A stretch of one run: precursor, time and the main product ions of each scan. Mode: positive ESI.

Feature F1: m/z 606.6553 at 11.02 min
strong (>30%): 606.6564
medium (5-30%): 352.3937 323.3342 296.3349 590.6608
weak (<5%): 604.6810 267.2668 352.4278 167.0991 284.3340

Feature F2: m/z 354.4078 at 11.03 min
strong (>30%): 354.4066
medium (5-30%): 300.3256
weak (<5%): 310.3409 301.3281 282.3081 240.2854 338.3734

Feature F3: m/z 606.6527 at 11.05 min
strong (>30%): 606.6526
medium (5-30%): 352.3907 296.3338 276.2691 323.3316 267.2637
weak (<5%): 604.6798 604.6346 294.2708 590.6573

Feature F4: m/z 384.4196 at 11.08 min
strong (>30%): 382.4410
medium (5-30%): 174.0062 282.3135 206.0247 219.0703 284.3218 328.3515

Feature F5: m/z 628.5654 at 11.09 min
strong (>30%): 628.5659
weak (<5%): 223.0609 299.0546 109.1055 153.1360 276.2465 302.2927 560.5236

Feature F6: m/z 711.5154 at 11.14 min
strong (>30%): 643.5258 644.5322
medium (5-30%): 645.5272 495.2733 644.4701 607.3865 551.3360
weak (<5%): 496.2558 609.4382 663.4770

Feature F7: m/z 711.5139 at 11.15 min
strong (>30%): 643.5266 644.5308
medium (5-30%): 645.5375 551.3251 552.3234 495.2598 131.0895 607.3792 475.3878
weak (<5%): 346.3075

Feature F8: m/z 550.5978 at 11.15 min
strong (>30%): 550.5937
medium (5-30%): 267.2673 296.3303 356.3911 534.5905 284.3267 298.3491 300.3146
weak (<5%): 297.3308 299.3529

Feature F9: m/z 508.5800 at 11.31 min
strong (>30%): 508.5797
medium (5-30%): 356.3879
weak (<5%): 357.3889 256.3023 284.3284 338.3757 257.2977 300.3279 506.5689

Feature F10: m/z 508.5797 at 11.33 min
strong (>30%): 508.5797
medium (5-30%): 356.3857
weak (<5%): 357.3894 256.2987 338.3757 284.3311 506.5562 272.2933 300.3263 285.3397

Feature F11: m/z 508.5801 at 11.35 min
strong (>30%): 508.5800
medium (5-30%): 356.3873
weak (<5%): 357.3917 284.3312 256.2985 338.3777 340.3925 272.2944 506.5646 254.2846

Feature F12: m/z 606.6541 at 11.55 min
strong (>30%): 606.6567
medium (5-30%): 352.3932 296.3297 267.2678
weak (<5%): 604.6582 323.3281 591.6859 353.3968 590.6605 109.0697

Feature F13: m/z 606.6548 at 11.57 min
strong (>30%): 606.6544
medium (5-30%): 604.6417 267.2723 352.3969 323.3253 296.3250
weak (<5%): 284.3352 301.3238 591.6453 326.3739

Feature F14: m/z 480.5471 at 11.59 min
strong (>30%): 480.5484 328.3553
medium (5-30%): 356.3861 256.2989
weak (<5%): 329.3595 284.3261 310.3462 228.2672 338.3737 357.3844

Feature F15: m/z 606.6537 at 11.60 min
strong (>30%): 606.6567
medium (5-30%): 323.3242 352.3948 267.2643 296.3330 328.3567 604.6462
weak (<5%): 340.3843 284.3389 591.6683

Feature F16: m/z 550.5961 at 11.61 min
strong (>30%): 550.5959 296.3308
medium (5-30%): 267.2699 356.3845 300.3263 298.3497
weak (<5%): 338.3788 95.0917 357.3890 284.3351

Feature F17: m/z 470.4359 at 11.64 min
strong (>30%): 470.4358
medium (5-30%): 356.3857 272.2908 301.3269 354.3559 300.3257 468.5084 257.3015
weak (<5%): 188.2015 212.9204

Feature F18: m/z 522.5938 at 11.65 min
strong (>30%): 522.5939
medium (5-30%): 296.3291 268.2976 328.3603 520.5688
weak (<5%): 356.3905 267.2581 338.3800 312.3518 352.3719

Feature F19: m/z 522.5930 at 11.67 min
strong (>30%): 522.5928
medium (5-30%): 268.3008 296.3383 520.5938 328.3517 282.3147
weak (<5%): 270.3150 97.1100 356.3904 284.3332

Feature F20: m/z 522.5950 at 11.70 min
strong (>30%): 522.5920
medium (5-30%): 520.5798 268.2993 270.3148 282.3156
weak (<5%): 296.3256 269.3125 272.2955 506.5645 328.3531

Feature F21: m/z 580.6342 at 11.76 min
strong (>30%): 580.6363 578.6493 300.3253
medium (5-30%): 296.3293 268.2968 301.3324 282.3190 352.3872 562.6320 268.2718

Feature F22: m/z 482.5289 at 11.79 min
strong (>30%): 480.5486 328.3563
medium (5-30%): 329.3581 310.3456 356.3868 284.3291
weak (<5%): 357.3891 338.3809 311.3479 285.3278

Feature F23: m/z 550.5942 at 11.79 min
strong (>30%): 296.3305 267.2666 356.3880
medium (5-30%): 548.6163 282.3216 284.3301 548.5882 300.3243 268.2745 297.3304

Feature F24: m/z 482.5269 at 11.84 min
strong (>30%): 480.5489 328.3559
medium (5-30%): 329.3604 356.3868 357.3876 310.3435
weak (<5%): 340.3943 229.2688 338.3731 311.3444

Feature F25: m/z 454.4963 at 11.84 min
strong (>30%): 300.3240 452.5188
medium (5-30%): 301.3294 284.3302 282.3161
weak (<5%): 283.3172 329.3557 339.3759 366.4040 285.3338

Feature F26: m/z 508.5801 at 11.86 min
strong (>30%): 508.5801
medium (5-30%): 356.3868
weak (<5%): 357.3902 338.3780 256.2997 284.3307 340.3944 506.5710 339.3809

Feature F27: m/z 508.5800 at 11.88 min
strong (>30%): 508.5796
medium (5-30%): 356.3874 357.3900
weak (<5%): 256.2997 284.3303 338.3753 285.3361 340.3862 257.3012

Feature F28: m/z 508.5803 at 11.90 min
strong (>30%): 508.5793 356.3876
weak (<5%): 357.3893 284.3282 338.3778 256.3004 339.3801 506.5685 257.3012 358.4015

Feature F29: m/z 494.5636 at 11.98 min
strong (>30%): 494.5631
medium (5-30%): 284.3289 107.0931 295.3095 492.5537 300.3243
weak (<5%): 354.3766 386.8315 454.9936 194.0820

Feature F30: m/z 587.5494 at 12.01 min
strong (>30%): 587.5461
medium (5-30%): 330.2993 338.3694 518.9771 126.1167 585.5989 262.2548 585.4890 124.0936 111.1197

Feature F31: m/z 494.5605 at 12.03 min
strong (>30%): 494.5652
medium (5-30%): 338.3720 284.3313 268.2986 240.2784 354.8144 337.8092
weak (<5%): 300.3310 336.7942 174.1374

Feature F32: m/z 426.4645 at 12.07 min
strong (>30%): 424.4872 338.3792 356.3885 272.3019
medium (5-30%): 357.3891 300.3226 340.3936 339.3877 200.2396 273.2976

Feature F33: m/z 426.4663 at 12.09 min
strong (>30%): 424.4858 338.3764 356.3871 272.2997
medium (5-30%): 300.3245 339.3811 284.3314 340.3964 357.3885 212.2449

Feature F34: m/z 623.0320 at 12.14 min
strong (>30%): 540.0045 623.0305 477.9882 558.0143
medium (5-30%): 393.9688 475.9944 413.9765 620.7049 455.9878 541.0105

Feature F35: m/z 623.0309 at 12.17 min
strong (>30%): 623.0314 540.0060 477.9877
medium (5-30%): 558.0170 475.9927 393.9704 455.9861 415.9730 351.9576 541.0119

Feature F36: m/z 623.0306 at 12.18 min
strong (>30%): 540.0049 623.0325 477.9880 558.0146
medium (5-30%): 475.9933 393.9656 455.9868 415.9697 541.0126 413.9781

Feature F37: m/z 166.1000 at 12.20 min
strong (>30%): 124.0907
medium (5-30%): 125.0931 107.0650 148.0938 109.0793 124.0641 149.0887
weak (<5%): 147.0994 123.0612 108.0623

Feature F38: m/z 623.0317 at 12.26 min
strong (>30%): 540.0035 623.0326 477.9901
medium (5-30%): 558.0154 393.9703 475.9912 455.9858 413.9760 541.0114 415.9717

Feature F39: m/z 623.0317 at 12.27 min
strong (>30%): 623.0307 540.0051
medium (5-30%): 477.9880 475.9898 558.0182 455.9847 393.9720 413.9802 541.0085 415.9700

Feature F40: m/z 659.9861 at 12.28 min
strong (>30%): 208.2055 502.4961 206.1906 520.5023
medium (5-30%): 336.3276 207.1922 521.5059 226.9515 503.4958 191.1809

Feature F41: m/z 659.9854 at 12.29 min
strong (>30%): 208.2073 206.1933 520.5082 502.4975
medium (5-30%): 336.3174 216.9226 226.9536 521.5079 308.2861 209.2130

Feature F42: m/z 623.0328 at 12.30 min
strong (>30%): 540.0057 623.0295 477.9890 558.0164 393.9713
medium (5-30%): 475.9928 455.9870 331.9535 541.0101 413.9763

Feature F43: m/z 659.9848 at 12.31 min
strong (>30%): 208.2072 502.4975 206.1899 520.5081
medium (5-30%): 503.4988 336.3216 207.1925 521.5147 226.9488 209.2040

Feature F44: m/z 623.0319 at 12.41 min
strong (>30%): 540.0056 623.0310 477.9894 558.0162
medium (5-30%): 393.9701 475.9930 455.9861 413.9764 415.9720 541.0113

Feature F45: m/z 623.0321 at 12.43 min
strong (>30%): 540.0054 623.0321 477.9889 558.0179
medium (5-30%): 393.9686 475.9925 455.9848 413.9764 415.9715 541.0099

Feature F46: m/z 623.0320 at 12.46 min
strong (>30%): 623.0328 540.0060 477.9888 558.0169
medium (5-30%): 393.9704 475.9922 455.9868 415.9711 413.9758 331.9534

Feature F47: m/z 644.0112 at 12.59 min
strong (>30%): 644.0139
medium (5-30%): 622.0274 602.0278 637.9836 513.0975 230.8860 144.0092 310.9238 219.9788 621.9658

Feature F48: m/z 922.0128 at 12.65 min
strong (>30%): 922.0140
medium (5-30%): 622.0317 740.9865 230.8853 602.0093 162.1476 759.6108 623.0282 539.9984 705.9857

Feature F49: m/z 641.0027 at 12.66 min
strong (>30%): 602.0240 622.0353
medium (5-30%): 641.0121 439.5352 518.0243 335.1707 603.0261 483.6905 582.0196 604.0164

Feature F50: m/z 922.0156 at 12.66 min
strong (>30%): 922.0131 622.0262
medium (5-30%): 789.9714 705.9722 301.1496 623.0320 248.9033 698.4163 554.2042 729.9387

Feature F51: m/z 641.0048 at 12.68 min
strong (>30%): 602.0242
medium (5-30%): 622.0462 641.0007 250.9353 107.0900 579.3348 604.0385 446.8171 373.9723 284.9582

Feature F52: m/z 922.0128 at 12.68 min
strong (>30%): 922.0125
medium (5-30%): 622.0272 301.1407 258.9420 280.8866 243.8889 706.0034 467.3167 507.7177
weak (<5%): 678.9799

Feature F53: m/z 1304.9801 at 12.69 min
strong (>30%): 701.9652 703.9550 622.0292
medium (5-30%): 702.9622 683.9432 685.9671 1304.9756 705.9699 1058.1196 711.9714

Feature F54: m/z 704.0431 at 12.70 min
strong (>30%): 644.0098
medium (5-30%): 602.0329 644.9995 622.0345 685.9848 650.9630 552.6309 581.9933 194.9538 562.0019

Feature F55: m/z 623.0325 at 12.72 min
strong (>30%): 540.0056 623.0316 477.9879 558.0176
medium (5-30%): 393.9696 475.9930 455.9861 413.9753 415.9703 541.0088

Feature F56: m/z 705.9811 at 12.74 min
strong (>30%): 644.0101 705.9819 602.0244
medium (5-30%): 645.0133 622.0275 597.9548 522.1884 460.7198 580.1260 416.8130

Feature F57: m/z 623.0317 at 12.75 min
strong (>30%): 540.0055 623.0317 477.9884 558.0160
medium (5-30%): 475.9929 393.9687 455.9873 415.9703 413.9752 541.0073

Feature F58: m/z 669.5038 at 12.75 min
strong (>30%): 622.0330 602.0240
medium (5-30%): 623.0292 540.0101 637.8044 648.9852 641.0134 648.4962 369.0764
weak (<5%): 562.0017

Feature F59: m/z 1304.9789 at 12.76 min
strong (>30%): 701.9656 622.0220 703.9578
medium (5-30%): 1304.9698 683.9470 702.9617 623.0309 685.9604 704.9730 1019.2782

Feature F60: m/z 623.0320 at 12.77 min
strong (>30%): 540.0061 623.0317 477.9887 558.0167
medium (5-30%): 393.9694 475.9922 455.9865 413.9750 415.9709 331.9535

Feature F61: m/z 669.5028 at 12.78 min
strong (>30%): 622.0281 602.0209
medium (5-30%): 641.0015 623.0283 540.0068 603.0374 624.0370 648.9640 370.9315 604.0195

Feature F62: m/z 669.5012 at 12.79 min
strong (>30%): 622.0327 602.0155
medium (5-30%): 540.0203 648.9854 623.0334 562.0161 583.0070 224.9337 581.1041 267.0400

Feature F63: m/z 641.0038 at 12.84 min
strong (>30%): 602.0202
medium (5-30%): 603.0190 582.0054 622.0403 623.0141 539.9969 604.0338 581.7634 393.9554 125.9956

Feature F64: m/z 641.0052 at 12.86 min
strong (>30%): 602.0259
medium (5-30%): 622.0339 603.0416 641.0030 540.0023
weak (<5%): 582.0065 393.9744 441.1404 290.9811 469.9990

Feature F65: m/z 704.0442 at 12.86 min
strong (>30%): 644.0116
medium (5-30%): 645.0132 602.0270 622.0370 582.0317 698.0276 210.9285 564.9185 660.6799 685.9760

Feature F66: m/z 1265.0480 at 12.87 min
strong (>30%): 644.0170
medium (5-30%): 622.0363 645.0139 888.1307 994.5129 181.1080
weak (<5%): 326.9974 853.2742 730.7428 1050.0386

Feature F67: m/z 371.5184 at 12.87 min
strong (>30%): 297.9857 288.9948 118.9890 296.9472 355.9529 280.9828 319.0032 290.9763 190.1174 107.9540

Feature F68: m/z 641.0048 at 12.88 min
strong (>30%): 602.0231
medium (5-30%): 622.0263 603.0291 582.0005 637.9727
weak (<5%): 520.0067 562.0214 501.9779 290.9879 517.9937

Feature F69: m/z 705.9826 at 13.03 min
strong (>30%): 644.0146 602.0209
medium (5-30%): 645.0154 622.0226 646.0223 467.1439 613.7324 518.0179 639.9774 581.9948

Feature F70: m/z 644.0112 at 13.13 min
strong (>30%): 644.0148 602.0236
medium (5-30%): 603.0328 518.0041 582.0172 538.0140 637.9584 622.0271 271.9381 371.9714

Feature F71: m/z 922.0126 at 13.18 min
strong (>30%): 922.0120
medium (5-30%): 622.0233 644.0164 543.4656
weak (<5%): 302.1526 677.9720 789.9855 723.6582 283.9430 321.0580

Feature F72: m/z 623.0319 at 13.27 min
strong (>30%): 540.0057 623.0319 477.9887 558.0174
medium (5-30%): 393.9703 475.9926 455.9870 413.9761 415.9727 331.9528

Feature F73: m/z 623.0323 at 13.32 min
strong (>30%): 540.0059 623.0326 477.9891 558.0166
medium (5-30%): 475.9936 393.9703 455.9861 413.9768 415.9717 331.9538

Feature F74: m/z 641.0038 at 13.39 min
strong (>30%): 602.0237
medium (5-30%): 603.0229 517.9980 604.0245 599.9360 601.9393 259.1037 273.9248 498.0276 393.9884

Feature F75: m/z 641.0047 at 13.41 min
strong (>30%): 602.0212
medium (5-30%): 603.0369 582.0055 604.0180 641.0096 518.0031 259.9681 540.0148 468.9769 630.9927

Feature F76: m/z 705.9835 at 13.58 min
strong (>30%): 644.0148 705.9855
medium (5-30%): 602.0230 645.0159 685.9808 582.0178 601.9395 520.0029 642.8338 677.9783

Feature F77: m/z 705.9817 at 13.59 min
strong (>30%): 644.0120 705.9835
medium (5-30%): 602.0286 645.0200 603.0222 685.9692 582.0151 486.7227 455.9919 551.1365

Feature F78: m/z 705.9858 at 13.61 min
strong (>30%): 644.0109
medium (5-30%): 705.9913 602.0229 645.0220 582.0422 582.0148 643.9467 517.9948 685.9741
weak (<5%): 583.0775

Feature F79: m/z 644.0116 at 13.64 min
strong (>30%): 644.0117 602.0208
medium (5-30%): 517.9958 637.9693 582.0073 603.0162 596.9454 538.0067 562.0174 619.9538

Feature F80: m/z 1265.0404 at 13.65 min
strong (>30%): 644.0086
medium (5-30%): 645.0088 643.9506 622.0143 224.1264 1189.3892 646.0223 748.2177
weak (<5%): 566.8773

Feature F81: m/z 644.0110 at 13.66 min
strong (>30%): 644.0127 602.0153
medium (5-30%): 603.0280 455.9750 582.0120 395.9757 337.2049 147.0123 337.0168 518.0133

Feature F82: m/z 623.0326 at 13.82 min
strong (>30%): 623.0321 540.0048 477.9886 558.0151
medium (5-30%): 475.9924 393.9698 455.9864 413.9753 415.9720 331.9536

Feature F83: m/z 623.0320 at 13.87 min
strong (>30%): 540.0057 623.0319 477.9888 558.0161
medium (5-30%): 475.9919 393.9686 455.9875 413.9767 331.9545 415.9729

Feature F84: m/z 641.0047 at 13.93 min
strong (>30%): 602.0203
medium (5-30%): 603.0377 641.0103 518.0009 601.9637 582.0360 637.9914 540.0109 604.0088
weak (<5%): 582.0003

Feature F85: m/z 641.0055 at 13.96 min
strong (>30%): 602.0217
medium (5-30%): 603.0306 641.0029 637.9728 539.9968 518.0307 393.9656 496.9841 622.0212 477.9999

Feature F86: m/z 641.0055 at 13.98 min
strong (>30%): 602.0255
medium (5-30%): 603.0200 562.0258 582.0056 619.9617 298.8817 601.8817 125.0802 466.7818 331.9561

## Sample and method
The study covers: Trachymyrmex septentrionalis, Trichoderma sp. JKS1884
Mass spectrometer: maXis
Run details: time: day 4; material: ants; treatment: Trichoderma sp. JKS1884; extract: dichloromethane:methanol 2:1
Study: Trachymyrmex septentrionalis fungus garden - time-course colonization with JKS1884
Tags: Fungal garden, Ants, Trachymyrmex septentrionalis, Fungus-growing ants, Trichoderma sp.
